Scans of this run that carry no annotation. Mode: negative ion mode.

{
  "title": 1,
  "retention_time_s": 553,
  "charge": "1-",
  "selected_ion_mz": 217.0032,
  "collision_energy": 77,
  "m_z": [59.014,174.993,217.003,70.055],
  "height": [999,325,80,39]
}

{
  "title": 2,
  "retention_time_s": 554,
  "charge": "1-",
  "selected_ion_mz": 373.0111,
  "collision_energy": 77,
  "m_z": [127.002,59.014,141.017,221.813,106.876],
  "height": [999,864,704,34,33]
}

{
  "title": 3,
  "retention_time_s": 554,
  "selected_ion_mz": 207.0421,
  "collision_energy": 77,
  "m_z": [61.988,122.065,76.032],
  "height": [999,101,83]
}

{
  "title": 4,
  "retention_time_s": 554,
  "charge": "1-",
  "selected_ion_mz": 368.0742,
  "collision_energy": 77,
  "m_z": [122.065,76.032,204.068,59.014,94.858,282.119,128.135],
  "height": [999,209,123,86,52,51,43]
}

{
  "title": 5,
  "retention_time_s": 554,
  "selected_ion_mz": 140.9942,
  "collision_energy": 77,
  "m_z": [59.014],
  "height": [999]
}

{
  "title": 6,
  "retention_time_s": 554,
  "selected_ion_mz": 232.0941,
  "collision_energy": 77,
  "m_z": [124.052,176.630,87.499,64.543,55.041,115.937,118.218],
  "height": [999,435,415,389,373,353,350]
}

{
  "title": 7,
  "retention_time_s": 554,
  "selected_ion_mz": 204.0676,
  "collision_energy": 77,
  "m_z": [122.065,76.032,59.014],
  "height": [999,710,32]
}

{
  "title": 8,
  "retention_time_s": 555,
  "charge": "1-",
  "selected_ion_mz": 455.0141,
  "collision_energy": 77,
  "m_z": [59.014,127.002,141.017,61.908,244.739,232.212],
  "height": [999,935,873,58,56,55]
}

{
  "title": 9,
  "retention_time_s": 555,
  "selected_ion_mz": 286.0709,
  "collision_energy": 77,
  "m_z": [122.064,76.032,59.014,100.958],
  "height": [999,281,94,71]
}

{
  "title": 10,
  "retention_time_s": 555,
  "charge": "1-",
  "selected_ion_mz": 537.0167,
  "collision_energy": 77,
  "m_z": [141.017,127.001,59.014,424.677],
  "height": [999,788,668,54]
}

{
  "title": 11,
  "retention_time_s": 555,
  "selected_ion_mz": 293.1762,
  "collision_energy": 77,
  "m_z": [221.155,236.105,220.147,67.011,50.923,136.066,192.117,188.864,71.014,119.110],
  "height": [999,777,632,101,97,95,94,89,89,88]
}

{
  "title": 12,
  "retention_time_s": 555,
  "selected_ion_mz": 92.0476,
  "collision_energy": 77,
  "m_z": [92.048,65.015,57.929],
  "height": [999,28,25]
}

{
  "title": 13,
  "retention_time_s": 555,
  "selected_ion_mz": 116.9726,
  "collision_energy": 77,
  "m_z": [59.014,73.030,99.009,116.973,60.975,94.093,92.906],
  "height": [999,700,494,449,394,377,338]
}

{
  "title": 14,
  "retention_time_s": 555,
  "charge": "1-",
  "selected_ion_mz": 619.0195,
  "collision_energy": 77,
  "m_z": [141.017,127.001,223.020,360.745,437.182,114.933,149.960],
  "height": [999,675,88,67,65,61,56]
}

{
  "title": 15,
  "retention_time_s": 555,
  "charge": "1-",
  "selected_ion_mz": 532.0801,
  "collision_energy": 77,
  "m_z": [122.065,204.068,59.014,141.017,76.032,242.021],
  "height": [999,340,147,117,117,52]
}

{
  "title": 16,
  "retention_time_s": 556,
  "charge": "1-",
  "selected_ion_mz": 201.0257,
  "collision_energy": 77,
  "m_z": [59.014,201.025,157.036,119.018],
  "height": [999,93,66,63]
}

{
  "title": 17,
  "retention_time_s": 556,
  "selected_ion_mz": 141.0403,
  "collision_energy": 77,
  "m_z": [59.014],
  "height": [999]
}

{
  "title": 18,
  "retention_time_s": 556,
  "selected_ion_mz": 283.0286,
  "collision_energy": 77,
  "m_z": [59.014,201.026,201.238],
  "height": [999,550,85]
}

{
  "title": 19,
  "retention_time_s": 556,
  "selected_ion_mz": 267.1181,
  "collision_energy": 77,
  "m_z": [122.064,76.032,78.878,70.089],
  "height": [999,500,110,101]
}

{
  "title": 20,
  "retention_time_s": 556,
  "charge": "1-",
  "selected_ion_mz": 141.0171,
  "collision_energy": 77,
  "m_z": [59.014],
  "height": [999]
}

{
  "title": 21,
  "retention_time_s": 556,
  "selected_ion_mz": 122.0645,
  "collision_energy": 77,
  "m_z": [76.032,122.065],
  "height": [999,214]
}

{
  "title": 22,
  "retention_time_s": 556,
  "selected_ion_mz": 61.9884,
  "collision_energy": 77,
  "m_z": [61.988,45.994],
  "height": [999,80]
}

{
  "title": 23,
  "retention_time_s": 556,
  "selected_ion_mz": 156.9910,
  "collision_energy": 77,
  "m_z": [59.014,112.923,59.399],
  "height": [999,56,41]
}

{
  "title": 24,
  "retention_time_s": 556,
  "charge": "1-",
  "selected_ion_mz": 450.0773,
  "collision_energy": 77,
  "m_z": [122.065,204.068,59.014,76.032,141.017,235.935,322.005,64.947,53.021,195.945],
  "height": [999,197,180,123,89,53,53,51,51,46]
}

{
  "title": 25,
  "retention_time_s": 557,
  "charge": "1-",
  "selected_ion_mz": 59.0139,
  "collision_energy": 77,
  "m_z": [59.014],
  "height": [999]
}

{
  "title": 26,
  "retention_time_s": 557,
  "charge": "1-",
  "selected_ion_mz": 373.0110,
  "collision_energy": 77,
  "m_z": [59.014,127.002,141.017,258.992,53.057],
  "height": [999,705,586,54,46]
}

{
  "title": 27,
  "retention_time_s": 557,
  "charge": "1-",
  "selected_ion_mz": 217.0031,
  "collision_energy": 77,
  "m_z": [59.014,174.993,217.004,132.981],
  "height": [999,291,69,34]
}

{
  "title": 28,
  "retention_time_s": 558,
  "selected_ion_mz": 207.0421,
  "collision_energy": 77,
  "m_z": [61.988,122.065,76.032],
  "height": [999,128,67]
}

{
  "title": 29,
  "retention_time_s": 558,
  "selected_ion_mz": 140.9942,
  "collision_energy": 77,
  "m_z": [59.014],
  "height": [999]
}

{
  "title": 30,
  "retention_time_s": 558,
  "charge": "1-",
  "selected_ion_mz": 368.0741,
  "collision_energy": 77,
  "m_z": [122.065,76.032,59.014,258.757],
  "height": [999,229,87,82]
}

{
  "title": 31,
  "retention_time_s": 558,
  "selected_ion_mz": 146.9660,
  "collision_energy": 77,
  "m_z": [61.988,45.994,49.973,143.856,43.964],
  "height": [999,48,38,37,36]
}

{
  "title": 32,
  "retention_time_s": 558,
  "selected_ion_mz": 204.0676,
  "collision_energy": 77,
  "m_z": [122.065,76.032],
  "height": [999,767]
}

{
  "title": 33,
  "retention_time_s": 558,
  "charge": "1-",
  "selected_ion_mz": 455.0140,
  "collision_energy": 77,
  "m_z": [59.014,127.001,141.017,156.819,256.122,116.029,133.070],
  "height": [999,853,688,69,55,53,53]
}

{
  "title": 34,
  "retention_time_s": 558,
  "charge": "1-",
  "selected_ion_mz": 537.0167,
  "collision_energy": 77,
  "m_z": [141.017,127.001,59.014,187.076],
  "height": [999,728,633,52]
}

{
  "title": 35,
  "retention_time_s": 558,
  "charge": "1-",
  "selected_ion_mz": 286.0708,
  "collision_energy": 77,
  "m_z": [122.065,177.247,76.031,73.929,55.746],
  "height": [999,134,125,109,102]
}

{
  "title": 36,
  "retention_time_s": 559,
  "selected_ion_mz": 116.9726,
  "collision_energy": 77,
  "m_z": [59.014,73.030,82.987],
  "height": [999,855,475]
}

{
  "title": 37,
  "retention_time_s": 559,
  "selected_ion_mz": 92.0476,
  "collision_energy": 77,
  "m_z": [92.048,40.940,79.838,86.882],
  "height": [999,34,33,30]
}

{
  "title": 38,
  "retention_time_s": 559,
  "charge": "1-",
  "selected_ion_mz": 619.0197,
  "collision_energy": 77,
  "m_z": [141.017,127.001,209.003,223.020,136.923,75.912],
  "height": [999,699,109,84,73,70]
}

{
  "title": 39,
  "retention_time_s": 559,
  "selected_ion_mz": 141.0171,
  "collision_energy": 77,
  "m_z": [59.014],
  "height": [999]
}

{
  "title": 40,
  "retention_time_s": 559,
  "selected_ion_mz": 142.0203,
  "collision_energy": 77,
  "m_z": [59.014,60.017],
  "height": [999,986]
}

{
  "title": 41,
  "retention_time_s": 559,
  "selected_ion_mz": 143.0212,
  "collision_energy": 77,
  "m_z": [59.014,61.018,60.018,75.660,56.271,91.306,92.399,40.617,41.220],
  "height": [999,847,146,61,58,54,49,47,46]
}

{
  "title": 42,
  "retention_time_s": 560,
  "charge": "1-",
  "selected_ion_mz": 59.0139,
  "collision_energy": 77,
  "m_z": [59.014],
  "height": [999]
}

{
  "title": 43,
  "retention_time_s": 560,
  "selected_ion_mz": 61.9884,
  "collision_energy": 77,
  "m_z": [61.988,45.994],
  "height": [999,90]
}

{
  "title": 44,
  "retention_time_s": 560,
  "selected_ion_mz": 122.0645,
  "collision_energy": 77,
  "m_z": [76.032,122.065],
  "height": [999,217]
}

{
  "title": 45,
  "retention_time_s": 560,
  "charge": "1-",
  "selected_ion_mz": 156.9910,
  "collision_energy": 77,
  "m_z": [59.014,113.404,41.600,112.922,57.135,46.512,51.340,98.119,59.513,45.480],
  "height": [999,47,46,44,43,41,39,39,38,36]
}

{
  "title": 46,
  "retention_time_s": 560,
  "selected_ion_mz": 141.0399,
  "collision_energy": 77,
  "m_z": [59.014],
  "height": [999]
}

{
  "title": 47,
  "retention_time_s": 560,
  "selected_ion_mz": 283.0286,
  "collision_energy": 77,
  "m_z": [59.014,201.025,106.894],
  "height": [999,575,115]
}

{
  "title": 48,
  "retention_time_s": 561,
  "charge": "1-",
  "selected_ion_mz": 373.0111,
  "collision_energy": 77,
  "m_z": [59.014,127.002,141.017,324.972],
  "height": [999,695,517,50]
}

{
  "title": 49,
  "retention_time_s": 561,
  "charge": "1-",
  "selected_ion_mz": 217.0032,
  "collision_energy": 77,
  "m_z": [59.014,174.993,217.004,170.387,79.377,159.456],
  "height": [999,274,74,40,36,34]
}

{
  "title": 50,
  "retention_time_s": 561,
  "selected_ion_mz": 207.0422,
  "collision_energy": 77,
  "m_z": [61.988,122.065,76.032,101.981,63.979],
  "height": [999,94,52,43,31]
}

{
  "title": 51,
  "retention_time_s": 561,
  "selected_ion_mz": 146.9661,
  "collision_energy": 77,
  "m_z": [61.988],
  "height": [999]
}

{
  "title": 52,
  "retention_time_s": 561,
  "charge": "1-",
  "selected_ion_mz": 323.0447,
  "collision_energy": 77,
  "m_z": [280.998,299.008,76.970,154.948,178.984,238.953,118.063],
  "height": [999,599,163,123,119,77,74]
}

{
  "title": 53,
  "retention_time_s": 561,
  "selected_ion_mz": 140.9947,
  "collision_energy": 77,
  "m_z": [59.014],
  "height": [999]
}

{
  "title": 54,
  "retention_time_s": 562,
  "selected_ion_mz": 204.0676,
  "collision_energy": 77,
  "m_z": [122.065,76.032],
  "height": [999,542]
}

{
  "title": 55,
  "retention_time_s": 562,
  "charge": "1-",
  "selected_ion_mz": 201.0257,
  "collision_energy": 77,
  "m_z": [59.014,157.037,119.017,201.026],
  "height": [999,66,57,52]
}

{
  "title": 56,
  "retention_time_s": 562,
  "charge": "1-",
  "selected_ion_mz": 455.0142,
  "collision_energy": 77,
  "m_z": [141.017,59.014,127.002,172.173,185.069,336.110],
  "height": [999,922,835,91,81,80]
}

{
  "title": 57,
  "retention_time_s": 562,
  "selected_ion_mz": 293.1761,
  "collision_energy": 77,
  "m_z": [221.155,236.106,220.147,192.116,96.960,71.014],
  "height": [999,597,489,110,87,72]
}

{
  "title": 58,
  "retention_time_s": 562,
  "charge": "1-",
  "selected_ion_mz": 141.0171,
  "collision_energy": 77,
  "m_z": [59.014],
  "height": [999]
}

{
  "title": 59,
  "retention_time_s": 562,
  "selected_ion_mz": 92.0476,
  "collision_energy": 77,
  "m_z": [92.048,53.066,50.032,81.985,70.901],
  "height": [999,44,43,43,38]
}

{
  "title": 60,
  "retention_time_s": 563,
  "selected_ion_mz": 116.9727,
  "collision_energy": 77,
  "m_z": [59.014,99.926,73.030,71.051],
  "height": [999,921,862,679]
}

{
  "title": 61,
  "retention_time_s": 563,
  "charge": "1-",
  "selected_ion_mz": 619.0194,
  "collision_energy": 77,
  "m_z": [141.017,127.002,77.975,223.019],
  "height": [999,503,116,114]
}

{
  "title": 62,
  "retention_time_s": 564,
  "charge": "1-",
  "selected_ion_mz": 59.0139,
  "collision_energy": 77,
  "m_z": [59.014],
  "height": [999]
}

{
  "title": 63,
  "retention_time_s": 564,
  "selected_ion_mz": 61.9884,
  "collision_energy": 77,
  "m_z": [61.988,45.994],
  "height": [999,76]
}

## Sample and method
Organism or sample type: Escherichia coli
Acquired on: Thermo Orbitrap Exploris 240
Sample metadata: strain: clinical isolate; dose: 4x MIC; time: 2 h; material: bacterial cell pellet
Project: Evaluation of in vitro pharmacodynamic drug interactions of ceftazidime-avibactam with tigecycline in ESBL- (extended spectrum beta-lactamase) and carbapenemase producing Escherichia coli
